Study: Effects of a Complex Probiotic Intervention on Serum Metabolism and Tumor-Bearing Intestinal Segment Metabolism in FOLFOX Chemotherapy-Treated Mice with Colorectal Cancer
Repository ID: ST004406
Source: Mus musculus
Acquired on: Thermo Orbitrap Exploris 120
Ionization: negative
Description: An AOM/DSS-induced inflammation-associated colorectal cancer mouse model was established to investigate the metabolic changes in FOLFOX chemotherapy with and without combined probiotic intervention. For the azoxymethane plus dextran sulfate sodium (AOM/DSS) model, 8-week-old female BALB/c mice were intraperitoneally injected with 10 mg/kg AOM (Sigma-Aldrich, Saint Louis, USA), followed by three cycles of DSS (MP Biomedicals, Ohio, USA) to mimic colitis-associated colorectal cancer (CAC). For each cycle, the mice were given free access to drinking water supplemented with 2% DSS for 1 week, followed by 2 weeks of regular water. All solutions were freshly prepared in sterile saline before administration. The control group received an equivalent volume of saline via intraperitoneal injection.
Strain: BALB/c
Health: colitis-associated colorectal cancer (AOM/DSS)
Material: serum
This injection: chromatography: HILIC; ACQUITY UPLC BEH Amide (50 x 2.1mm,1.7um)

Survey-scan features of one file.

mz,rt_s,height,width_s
813.430,69,9.1e4,3
552.307,69,9.0e4,6
242.789,69,8.8e4,3
397.176,69,8.1e4,3
213.027,69,7.5e4,4
318.719,69,7.4e4,3
193.038,69,7.2e4,3
284.087,70,1.7e6,5
110.898,70,1.5e6,9
320.064,70,1.3e6,5
427.260,70,5.7e5,5
413.245,70,4.8e5,5
307.082,70,3.2e5,5
112.895,70,2.3e5,13
162.842,70,1.9e5,11
768.528,70,1.9e5,6
868.557,70,1.5e5,5
167.833,70,1.5e5,5
867.608,70,1.4e5,5
532.285,70,1.3e5,5
371.103,70,1.2e5,3
166.835,70,1.1e5,7
194.905,70,1.1e5,3
398.103,70,8.8e4,3
171.040,70,8.7e4,8
806.544,70,8.5e4,3
253.018,70,3.6e5,3
257.077,70,3.4e5,5
144.869,70,1.9e5,11
146.866,70,1.7e5,11
212.032,70,1.7e5,13
281.014,70,1.5e5,7
182.929,70,1.2e5,6
437.157,70,9.0e4,3
305.008,70,7.4e4,4
132.900,70,6.8e4,3
356.097,72,7.6e4,3
694.664,74,4.6e5,30
245.077,74,3.4e5,5
308.072,74,3.3e5,6
